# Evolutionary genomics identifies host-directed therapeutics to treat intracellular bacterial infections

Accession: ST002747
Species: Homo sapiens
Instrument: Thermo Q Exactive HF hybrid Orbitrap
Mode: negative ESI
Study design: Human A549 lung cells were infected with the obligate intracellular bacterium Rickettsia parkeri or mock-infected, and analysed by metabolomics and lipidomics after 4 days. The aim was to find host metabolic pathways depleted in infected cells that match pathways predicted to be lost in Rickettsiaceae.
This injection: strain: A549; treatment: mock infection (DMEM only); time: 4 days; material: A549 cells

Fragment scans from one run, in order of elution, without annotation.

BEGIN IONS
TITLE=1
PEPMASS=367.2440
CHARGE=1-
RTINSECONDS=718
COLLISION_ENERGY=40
301.7841 100
61.9873 22
285.2697 20
145.0095 20
END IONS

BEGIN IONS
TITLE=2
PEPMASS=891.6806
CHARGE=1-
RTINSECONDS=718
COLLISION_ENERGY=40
699.5628 100
831.6585 56
741.6069 53
301.7870 32
159.1901 17
554.8477 15
74.9141 12
END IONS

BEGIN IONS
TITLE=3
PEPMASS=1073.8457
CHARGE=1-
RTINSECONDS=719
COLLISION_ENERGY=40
1013.8262 100
941.7839 24
997.7896 22
301.8084 15
301.7667 7
759.5294 6
123.8946 4
536.8427 4
428.3363 4
309.1615 4
769.2716 3
352.9178 3
404.1772 3
END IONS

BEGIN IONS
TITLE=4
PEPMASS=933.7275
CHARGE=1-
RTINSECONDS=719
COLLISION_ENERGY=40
741.6083 100
873.7018 29
301.7912 16
101.9470 9
557.4390 7
400.4095 7
606.4937 7
112.8903 7
END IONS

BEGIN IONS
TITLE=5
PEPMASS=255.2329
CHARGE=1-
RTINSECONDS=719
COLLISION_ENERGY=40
255.2329 100
255.1517 1
END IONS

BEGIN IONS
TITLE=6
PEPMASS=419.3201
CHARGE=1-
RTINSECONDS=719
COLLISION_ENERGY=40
59.0126 100
301.7835 21
217.6543 13
69.3748 12
349.5106 12
184.6618 11
153.0794 11
93.3258 10
96.2505 10
END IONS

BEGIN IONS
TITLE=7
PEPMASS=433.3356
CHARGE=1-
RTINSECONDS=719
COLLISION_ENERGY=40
59.0125 100
301.7777 17
301.8187 5
283.2653 3
331.2715 3
191.8445 3
62.9347 3
END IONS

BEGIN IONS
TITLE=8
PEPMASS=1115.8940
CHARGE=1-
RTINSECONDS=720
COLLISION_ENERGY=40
1055.8705 100
301.7794 10
1025.8278 8
801.5836 3
1055.6678 2
1087.6818 2
583.6783 2
END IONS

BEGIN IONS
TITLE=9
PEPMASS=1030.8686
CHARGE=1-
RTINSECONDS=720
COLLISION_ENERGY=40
970.8298 100
301.7825 57
193.9415 48
106.0060 48
197.9023 46
134.0148 44
339.6931 42
END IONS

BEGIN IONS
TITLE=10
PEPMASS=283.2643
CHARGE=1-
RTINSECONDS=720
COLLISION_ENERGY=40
283.2641 100
END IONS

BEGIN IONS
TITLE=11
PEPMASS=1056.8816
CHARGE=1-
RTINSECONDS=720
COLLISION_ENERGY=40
1056.8750 100
301.7900 11
1026.8356 8
380.8996 6
367.1656 6
537.6358 6
162.1414 5
END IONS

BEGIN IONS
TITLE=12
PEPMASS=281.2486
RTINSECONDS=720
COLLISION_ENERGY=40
281.2486 100
281.3209 1
END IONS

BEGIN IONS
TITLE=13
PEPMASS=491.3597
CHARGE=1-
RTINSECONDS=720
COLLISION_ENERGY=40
61.7126 100
97.5175 87
END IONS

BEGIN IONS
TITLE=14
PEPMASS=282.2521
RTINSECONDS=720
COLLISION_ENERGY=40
282.2520 100
70.8925 2
96.9595 2
232.1050 2
186.0541 2
76.8733 2
END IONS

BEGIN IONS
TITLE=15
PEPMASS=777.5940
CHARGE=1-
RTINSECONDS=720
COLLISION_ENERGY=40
627.5183 100
717.5744 55
301.7881 24
97.9677 14
218.2646 13
END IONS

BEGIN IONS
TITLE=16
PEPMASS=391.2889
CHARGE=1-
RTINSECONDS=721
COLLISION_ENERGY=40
59.0126 100
331.2667 3
END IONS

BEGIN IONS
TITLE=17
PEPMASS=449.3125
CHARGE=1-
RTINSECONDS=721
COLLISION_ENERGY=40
301.7882 100
267.0603 61
104.2990 60
170.6092 58
64.1663 54
66.2219 52
223.1248 51
53.1833 50
98.3992 49
END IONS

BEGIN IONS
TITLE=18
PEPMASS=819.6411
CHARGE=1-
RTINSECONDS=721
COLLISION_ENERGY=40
627.5210 100
759.6201 40
273.9196 9
127.1378 9
62.9574 8
413.3115 8
133.1483 7
END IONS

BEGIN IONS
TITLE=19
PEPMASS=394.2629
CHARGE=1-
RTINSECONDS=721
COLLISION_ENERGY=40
61.9872 100
59.0126 66
309.1758 42
312.1734 36
301.7852 29
96.9587 15
306.7594 14
120.9230 14
END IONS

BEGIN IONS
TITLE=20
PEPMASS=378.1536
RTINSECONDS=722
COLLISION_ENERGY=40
61.9870 100
378.1543 70
221.1548 55
236.1058 52
293.1781 42
220.1460 31
301.7780 23
96.9592 22
281.3437 11
55.9211 10
END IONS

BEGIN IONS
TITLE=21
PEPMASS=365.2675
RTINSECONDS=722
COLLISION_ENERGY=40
283.2640 100
365.2664 24
59.0127 13
297.1540 10
197.1466 6
204.2111 6
END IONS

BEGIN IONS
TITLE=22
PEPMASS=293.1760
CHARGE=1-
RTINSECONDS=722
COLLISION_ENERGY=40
221.1544 100
236.1053 68
293.1775 63
220.1465 52
96.9589 39
193.1592 36
192.1151 21
136.0882 20
249.1852 12
71.0125 9
79.9562 9
177.0912 7
205.1229 7
218.0942 3
221.1791 3
221.1292 3
61.9871 2
194.1626 2
END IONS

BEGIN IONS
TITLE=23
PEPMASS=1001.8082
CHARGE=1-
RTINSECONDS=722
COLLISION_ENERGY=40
941.7858 100
687.4950 10
301.7825 5
594.2961 2
440.3510 2
556.5055 2
END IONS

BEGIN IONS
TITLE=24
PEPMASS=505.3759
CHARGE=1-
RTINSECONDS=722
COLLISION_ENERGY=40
59.0125 100
445.3518 7
301.8060 2
END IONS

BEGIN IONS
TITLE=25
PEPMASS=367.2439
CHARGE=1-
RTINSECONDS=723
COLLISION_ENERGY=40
301.7899 100
61.9873 78
75.9406 54
310.3254 52
106.8501 46
END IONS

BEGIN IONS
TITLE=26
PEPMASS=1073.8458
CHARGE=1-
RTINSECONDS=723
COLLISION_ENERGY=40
1013.8244 100
941.7812 22
997.7927 20
301.7835 11
759.5251 9
923.7651 3
693.2216 2
263.2445 2
207.1773 2
END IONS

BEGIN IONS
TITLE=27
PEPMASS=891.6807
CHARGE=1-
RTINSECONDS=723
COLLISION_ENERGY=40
699.5576 100
301.7821 92
741.6031 84
831.6586 58
103.9877 17
598.7616 17
165.9452 17
END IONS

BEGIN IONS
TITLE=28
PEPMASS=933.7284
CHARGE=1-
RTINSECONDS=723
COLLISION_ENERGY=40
741.6089 100
873.7037 32
301.7948 13
387.1281 8
879.3976 8
332.1530 7
END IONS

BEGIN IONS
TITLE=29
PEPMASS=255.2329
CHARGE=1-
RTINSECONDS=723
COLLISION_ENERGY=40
255.2328 100
END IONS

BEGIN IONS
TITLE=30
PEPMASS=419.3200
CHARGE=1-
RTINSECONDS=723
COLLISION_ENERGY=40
59.0125 100
301.8097 27
301.7730 27
61.9873 16
58.9278 15
72.0737 14
234.2679 13
END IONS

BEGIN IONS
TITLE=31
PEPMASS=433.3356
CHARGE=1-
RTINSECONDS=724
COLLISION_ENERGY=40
59.0126 100
301.7846 18
331.2656 3
323.1035 3
199.0205 2
130.0616 2
END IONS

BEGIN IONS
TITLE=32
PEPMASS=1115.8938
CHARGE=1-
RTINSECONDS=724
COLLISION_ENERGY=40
1055.8719 100
1025.8322 7
801.5742 2
END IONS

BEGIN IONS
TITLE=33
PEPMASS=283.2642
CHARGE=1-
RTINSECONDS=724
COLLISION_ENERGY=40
283.2642 100
283.1893 1
END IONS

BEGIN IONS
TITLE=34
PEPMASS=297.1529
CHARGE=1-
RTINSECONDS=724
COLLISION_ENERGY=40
297.1529 100
183.0112 42
184.0194 3
216.0099 2
197.0263 2
170.0032 1
165.1558 1
212.0926 1
185.0609 1
119.1573 1
212.8846 1
87.0933 1
END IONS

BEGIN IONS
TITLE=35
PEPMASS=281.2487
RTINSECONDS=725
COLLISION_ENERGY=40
281.2485 100
131.0524 1
END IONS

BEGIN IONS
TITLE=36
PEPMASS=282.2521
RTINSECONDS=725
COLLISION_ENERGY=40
282.2518 100
131.0811 2
269.7816 2
166.0901 2
END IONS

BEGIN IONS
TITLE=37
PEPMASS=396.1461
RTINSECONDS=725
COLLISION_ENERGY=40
311.1688 100
183.0115 22
61.9872 14
396.1471 13
301.7834 5
192.0095 4
380.3355 4
97.0850 3
END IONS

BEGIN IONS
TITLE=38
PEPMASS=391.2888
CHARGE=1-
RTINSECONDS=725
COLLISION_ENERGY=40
59.0125 100
END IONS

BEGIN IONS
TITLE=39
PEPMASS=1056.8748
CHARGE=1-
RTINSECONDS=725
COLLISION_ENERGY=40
1056.8763 100
301.8091 13
1026.8363 6
301.7667 4
196.2106 3
748.6756 3
675.7787 3
158.2073 3
547.4907 3
487.7729 3
445.9960 2
END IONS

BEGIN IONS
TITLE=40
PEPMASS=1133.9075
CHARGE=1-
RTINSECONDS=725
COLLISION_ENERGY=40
941.7884 100
983.7446 62
1001.7515 47
687.4872 10
771.2034 8
518.8019 7
115.9211 7
END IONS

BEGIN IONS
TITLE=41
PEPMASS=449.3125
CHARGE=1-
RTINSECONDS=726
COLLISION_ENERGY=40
301.7865 100
96.7453 17
172.9227 16
52.4645 14
57.1398 14
407.1505 14
65.2540 14
70.4155 13
122.7343 13
END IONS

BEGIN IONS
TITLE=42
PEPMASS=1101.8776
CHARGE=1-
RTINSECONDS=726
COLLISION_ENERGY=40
1055.8682 100
1041.8662 10
301.8044 10
881.2460 9
469.4345 9
775.0703 9
718.4022 8
634.2697 8
425.7614 8
END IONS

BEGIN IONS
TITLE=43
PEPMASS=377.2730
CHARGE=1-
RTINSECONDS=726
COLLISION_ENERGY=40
353.3218 100
120.9306 91
79.9565 90
122.1147 88
62.0554 83
53.9573 79
END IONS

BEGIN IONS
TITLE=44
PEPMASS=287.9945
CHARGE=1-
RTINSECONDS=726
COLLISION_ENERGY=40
59.0126 100
203.9728 7
227.9727 7
158.9381 6
287.9961 3
116.9279 3
260.9717 2
END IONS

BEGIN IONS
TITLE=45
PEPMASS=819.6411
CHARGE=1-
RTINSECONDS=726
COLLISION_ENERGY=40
627.5222 100
759.6209 50
301.7791 20
609.5133 14
154.0259 11
93.9528 10
336.1329 10
171.9384 9
147.9932 9
177.9839 9
379.0393 9
234.0466 9
319.3644 8
115.9295 8
END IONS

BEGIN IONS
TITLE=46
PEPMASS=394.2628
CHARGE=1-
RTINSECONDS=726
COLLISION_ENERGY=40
61.9870 100
59.0127 61
309.1734 40
312.1729 23
301.7825 22
326.1888 18
179.9766 13
96.9586 11
123.9476 11
71.0207 11
69.9004 11
65.0831 10
END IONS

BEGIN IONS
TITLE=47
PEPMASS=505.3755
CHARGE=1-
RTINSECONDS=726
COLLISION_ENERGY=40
59.0125 100
445.3537 8
331.2669 3
313.2608 2
END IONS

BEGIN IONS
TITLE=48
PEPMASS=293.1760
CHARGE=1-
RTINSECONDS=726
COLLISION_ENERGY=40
221.1543 100
236.1052 75
293.1775 67
220.1465 54
193.1591 37
96.9589 37
192.1150 20
136.0884 19
249.1852 15
79.9561 8
71.0125 7
205.1228 6
177.0918 4
221.1293 3
194.1628 3
236.0774 3
99.0071 2
221.1908 2
END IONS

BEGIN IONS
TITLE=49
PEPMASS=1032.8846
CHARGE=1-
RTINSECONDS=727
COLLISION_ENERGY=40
301.7870 100
180.0146 38
240.9149 36
93.9959 35
171.0513 32
END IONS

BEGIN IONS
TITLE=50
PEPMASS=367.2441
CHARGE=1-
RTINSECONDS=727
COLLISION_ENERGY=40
301.8129 100
301.7697 94
96.9592 41
61.9873 41
334.6954 34
238.1389 33
103.0579 28
187.2073 28
END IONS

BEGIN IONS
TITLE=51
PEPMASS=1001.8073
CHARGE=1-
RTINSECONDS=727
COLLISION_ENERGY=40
941.7851 100
687.4866 10
301.7835 5
266.9912 3
138.0541 3
620.3729 3
140.0502 3
END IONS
